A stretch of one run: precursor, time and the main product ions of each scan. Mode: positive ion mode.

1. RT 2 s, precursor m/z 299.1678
(57.0696) 17; (71.0851) 21; (83.0848) 8; (85.1007) 25; (91.0537) 48; (97.1008) 8; (103.0748) 17; (105.0695) 9; (117.0904) 10; (159.0106) 17; (185.0262) 9; (253.1945) 7; (281.1536) 16; (299.1643) 100

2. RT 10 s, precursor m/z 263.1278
(147.1159) 26; (179.0335) 30; (189.0901) 32; (203.0692) 33; (203.1061) 100; (203.1422) 39; (203.1788) 25; (217.0850) 25; (217.1211) 67; (217.1592) 26; (231.1005) 25; (245.0802) 30; (245.1162) 88; (245.1523) 55

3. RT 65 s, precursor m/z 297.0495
(217.0913) 100; (235.1019) 12; (297.0479) 63

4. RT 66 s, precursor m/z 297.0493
(191.0758) 4; (217.0914) 100; (218.0932) 4; (235.1019) 11; (297.0480) 62

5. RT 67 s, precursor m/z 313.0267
(163.0274) 3; (207.0531) 7; (231.0531) 3; (233.0687) 55; (251.0792) 50; (313.0252) 100

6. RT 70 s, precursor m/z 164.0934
(104.0524) 1; (122.0596) 1; (136.0752) 1; (140.0616) 1; (146.0597) 1; (147.0466) 1; (164.0925) 100

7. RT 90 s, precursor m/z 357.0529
(181.0714) 18; (233.0685) 5; (251.0795) 5; (277.0949) 89; (295.1057) 6; (357.0514) 100

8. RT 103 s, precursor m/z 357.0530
(233.0693) 7; (277.0953) 100; (278.0987) 10; (357.0520) 87

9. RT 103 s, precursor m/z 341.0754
(261.1177) 100; (262.1195) 18; (341.0743) 28

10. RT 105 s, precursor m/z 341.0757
(261.1176) 100; (262.1194) 17; (341.0743) 28

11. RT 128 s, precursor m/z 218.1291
(56.0491) 72; (58.0647) 3; (97.0755) 40; (99.0911) 20; (118.0647) 3; (125.0704) 23; (146.0595) 6; (158.1171) 5; (159.0911) 25; (162.0656) 17; (177.1017) 5; (187.0860) 34; (190.0609) 16; (218.1328) 100

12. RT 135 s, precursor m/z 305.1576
(187.0960) 11; (305.1560) 100

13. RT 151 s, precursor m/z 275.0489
(257.1257) 1; (275.0480) 100

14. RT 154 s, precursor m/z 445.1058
(321.1217) 3; (365.1478) 60; (366.1513) 9; (445.1043) 100

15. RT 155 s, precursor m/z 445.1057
(321.1218) 3; (365.1479) 60; (366.1513) 9; (445.1045) 100

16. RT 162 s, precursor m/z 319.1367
(89.0593) 1; (194.1169) 15; (196.1322) 3; (211.0863) 2; (238.0853) 1; (259.1158) 1; (261.1305) 2; (273.1237) 2; (277.1289) 15; (287.1012) 2; (301.0834) 2; (301.1166) 20; (302.1245) 8; (319.1324) 100

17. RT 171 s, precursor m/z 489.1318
(277.0955) 2; (365.1475) 2; (409.1736) 37; (410.1770) 6; (489.1300) 100

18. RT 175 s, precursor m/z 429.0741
(233.0692) 15; (251.0797) 11; (335.1007) 98; (336.1040) 12; (349.1163) 27; (350.1197) 4; (429.0728) 100

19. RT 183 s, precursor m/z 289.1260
(201.1116) 14; (289.1268) 100

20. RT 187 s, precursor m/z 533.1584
(277.0948) 2; (409.1729) 2; (453.1996) 31; (454.2029) 6; (533.1558) 100

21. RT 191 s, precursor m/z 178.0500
(134.0056) 4; (150.0910) 1; (160.0754) 1; (160.1114) 1; (178.0498) 100

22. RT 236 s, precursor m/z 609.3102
(609.3072) 100

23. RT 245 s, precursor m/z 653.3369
(653.3342) 100

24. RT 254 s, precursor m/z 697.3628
(697.3594) 100; (697.5093) 3

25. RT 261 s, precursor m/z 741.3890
(741.3858) 100

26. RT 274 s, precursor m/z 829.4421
(829.4371) 100; (829.5753) 3; (829.6323) 3

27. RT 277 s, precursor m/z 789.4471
(789.4428) 100; (789.5668) 3; (789.6248) 3

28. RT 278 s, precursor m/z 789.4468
(789.4423) 100; (789.6230) 3

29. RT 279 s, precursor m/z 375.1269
(375.1245) 100; (375.1627) 85

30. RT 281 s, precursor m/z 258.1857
(201.1272) 1; (258.1851) 100

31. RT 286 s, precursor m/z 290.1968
(70.0648) 4; (88.0753) 100; (106.0859) 86; (163.0751) 4; (229.1431) 64; (230.1465) 7; (240.1590) 5; (244.0633) 4; (258.1695) 11; (272.1854) 21; (273.1875) 4; (290.1969) 66

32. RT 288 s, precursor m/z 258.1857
(172.0424) 1; (198.0581) 4; (201.1272) 1; (258.1848) 100

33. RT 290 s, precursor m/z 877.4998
(877.4949) 100; (877.6387) 5; (877.7075) 4

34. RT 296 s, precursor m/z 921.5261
(921.5209) 100; (921.6752) 4; (921.7496) 4

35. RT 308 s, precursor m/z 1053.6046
(1053.5985) 100; (1053.7903) 4; (1053.8771) 3

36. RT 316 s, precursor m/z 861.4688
(861.4644) 100

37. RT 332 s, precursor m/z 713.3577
(713.3524) 100

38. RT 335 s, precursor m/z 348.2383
(229.1427) 100

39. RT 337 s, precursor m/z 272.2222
(254.2108) 18; (272.2211) 100

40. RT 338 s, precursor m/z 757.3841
(757.3781) 100

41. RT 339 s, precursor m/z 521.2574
(520.1702) 2; (521.1776) 48; (521.2502) 100

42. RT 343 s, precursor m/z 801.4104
(801.4027) 100

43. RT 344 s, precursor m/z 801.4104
(801.3895) 100

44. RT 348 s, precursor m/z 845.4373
(845.4286) 100; (845.6199) 3

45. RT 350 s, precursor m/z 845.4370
(93.9453) 100

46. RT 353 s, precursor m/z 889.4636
(889.4518) 100; (889.6937) 3

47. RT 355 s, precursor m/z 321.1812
(120.0811) 4; (138.0911) 11; (140.1071) 5; (150.0543) 19; (164.0708) 6; (180.1021) 5; (196.1342) 4; (230.1180) 6; (244.1330) 10; (261.1617) 4; (272.1275) 63; (289.1540) 90; (304.1536) 8; (321.1849) 100

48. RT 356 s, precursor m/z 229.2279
(184.1687) 100; (227.0735) 45; (229.2269) 92

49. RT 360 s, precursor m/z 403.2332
(331.2077) 5; (345.1861) 1; (371.1580) 1; (374.1193) 1; (403.2342) 100

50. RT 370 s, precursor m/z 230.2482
(212.2371) 3; (230.2470) 100

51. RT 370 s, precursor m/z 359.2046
(358.0689) 2; (359.0856) 4; (359.1660) 26; (359.2027) 100

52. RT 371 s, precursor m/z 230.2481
(212.2370) 3; (230.2468) 100

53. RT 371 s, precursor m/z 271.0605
(227.1646) 1; (251.0499) 1; (271.0608) 100

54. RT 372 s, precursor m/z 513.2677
(512.2534) 13; (513.2654) 100

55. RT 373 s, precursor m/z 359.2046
(300.2167) 1; (359.2012) 100

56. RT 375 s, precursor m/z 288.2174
(85.0281) 8; (102.0546) 4; (104.0703) 4; (116.0703) 12; (130.0860) 6; (176.0915) 9; (214.1800) 53; (215.1834) 12; (228.1956) 35; (229.1433) 5; (229.1989) 8; (256.1329) 3; (271.1805) 3; (288.2178) 100

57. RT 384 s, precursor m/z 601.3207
(600.3057) 13; (601.3173) 100

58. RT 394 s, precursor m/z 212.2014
(155.1427) 2; (212.2005) 100

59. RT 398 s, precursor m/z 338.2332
(118.0858) 100; (338.2374) 94

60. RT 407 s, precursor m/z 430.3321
(158.1869) 4; (430.3308) 100

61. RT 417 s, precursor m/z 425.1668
(173.0651) 11; (192.0805) 29; (193.0838) 4; (207.0913) 100; (208.0946) 13; (235.0975) 22; (379.1495) 5

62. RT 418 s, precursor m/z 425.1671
(115.0755) 28; (153.0658) 35; (192.0813) 53; (207.0912) 93; (235.0981) 32; (300.1591) 49; (351.0871) 25; (379.2806) 37; (407.2111) 31; (425.1681) 100

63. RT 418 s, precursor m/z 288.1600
(108.8787) 2; (137.0589) 10; (138.0629) 2; (203.0696) 37; (204.0738) 3; (231.0231) 3; (263.9997) 3; (265.0052) 4; (269.0020) 3; (273.0336) 3; (277.0066) 7; (279.0225) 19; (283.0177) 5; (288.1600) 100

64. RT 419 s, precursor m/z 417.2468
(417.1956) 52; (417.2514) 100; (417.3127) 3; (417.3446) 3

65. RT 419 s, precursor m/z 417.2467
(417.2093) 21; (417.2495) 100

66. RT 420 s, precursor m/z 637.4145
(435.9698) 100

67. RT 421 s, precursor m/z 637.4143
(637.4120) 100

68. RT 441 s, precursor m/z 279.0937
(219.0566) 3; (279.0930) 100

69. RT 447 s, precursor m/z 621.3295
(148.0751) 11; (180.1014) 46; (273.1585) 11; (289.1536) 35; (303.1714) 8; (331.1660) 9; (371.1956) 46; (372.2050) 12; (373.1989) 10; (422.2464) 10; (423.2527) 14; (468.2482) 7; (496.2816) 100; (589.3386) 13

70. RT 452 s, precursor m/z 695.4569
(695.4529) 100

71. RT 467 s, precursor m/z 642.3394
(150.0907) 5; (194.1162) 6; (224.0730) 8; (225.0773) 4; (275.1750) 8; (276.1776) 5; (349.1562) 11; (350.1594) 11; (443.2154) 100; (485.2260) 25; (517.2510) 12; (568.2995) 18; (610.3076) 7; (642.3350) 40

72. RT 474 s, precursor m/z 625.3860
(373.2104) 9; (374.2145) 20; (375.2171) 17; (498.2952) 9; (499.2978) 43; (500.3007) 100; (625.3853) 29

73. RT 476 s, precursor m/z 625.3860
(373.2110) 9; (374.2143) 19; (375.2168) 17; (498.2937) 10; (499.2975) 43; (500.3004) 100; (625.3839) 28

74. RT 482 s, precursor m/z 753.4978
(753.4943) 100; (753.6138) 3

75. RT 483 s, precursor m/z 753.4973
(753.4941) 100; (753.6627) 3

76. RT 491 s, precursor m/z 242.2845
(142.1582) 1; (242.2834) 100

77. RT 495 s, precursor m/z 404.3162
(88.0753) 82; (106.0858) 21; (215.1792) 17; (227.1429) 17; (245.1533) 33; (309.2571) 81; (319.2421) 15; (325.2742) 17; (337.2518) 75; (343.2842) 15; (355.2624) 100; (369.2780) 52; (372.2891) 30; (386.3312) 14

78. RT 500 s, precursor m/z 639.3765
(84.9653) 4; (100.9176) 5; (158.1942) 4; (166.0855) 13; (208.0962) 31; (291.1690) 100; (299.7961) 4; (301.1539) 8; (307.1983) 6; (333.1788) 23; (351.1885) 7; (459.2337) 4; (554.5611) 4; (639.3736) 17

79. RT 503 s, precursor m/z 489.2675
(488.3284) 6; (489.2638) 100; (489.3356) 35

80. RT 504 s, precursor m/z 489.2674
(488.3281) 13; (489.2630) 100; (489.3341) 19

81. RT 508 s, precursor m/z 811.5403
(385.2104) 1; (811.5370) 100

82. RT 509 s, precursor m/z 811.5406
(811.5369) 100; (811.6668) 3

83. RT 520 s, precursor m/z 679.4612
(679.4586) 100; (679.5582) 3; (679.6027) 3

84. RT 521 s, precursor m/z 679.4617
(679.4577) 100; (679.5576) 3; (679.6015) 3

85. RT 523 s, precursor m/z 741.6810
(214.2524) 100; (215.2558) 48; (216.2596) 11

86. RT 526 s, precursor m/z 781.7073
(79.8900) 6; (127.1227) 6; (133.0054) 5; (176.0893) 6; (205.2435) 6; (214.2521) 100; (332.1305) 11; (363.3113) 7; (383.7594) 7; (402.9139) 6; (446.2048) 6; (611.6798) 6; (683.0875) 6; (713.8632) 5

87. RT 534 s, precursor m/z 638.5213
(286.2749) 2; (344.3152) 18; (388.3415) 11; (402.3569) 28; (403.3619) 2; (416.3733) 1; (446.3837) 18; (460.3983) 10; (480.3492) 3; (504.4244) 22; (505.4258) 1; (518.4380) 2; (562.4652) 4; (638.5186) 100

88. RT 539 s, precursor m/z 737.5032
(737.4991) 100

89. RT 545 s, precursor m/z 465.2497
(84.0803) 4; (228.2317) 5; (359.2639) 16; (385.2787) 100; (447.2792) 9; (455.9950) 5

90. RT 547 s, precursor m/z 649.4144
(460.3976) 1; (649.4117) 100

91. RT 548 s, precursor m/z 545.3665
(503.3178) 1; (545.3644) 100

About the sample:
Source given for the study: environmental samples
Instrument: LTQ Orbitrap Elite
Sample: method: LC-MS/MS positive mode, LTQ Orbitrap Elite; latitude and longitude as deposited: 32.55 N, 117.08 W; site: Tijuana River; setting: river water (Tijuana River); extract: PPL solid-phase extraction; material: seawater or river water
Dataset: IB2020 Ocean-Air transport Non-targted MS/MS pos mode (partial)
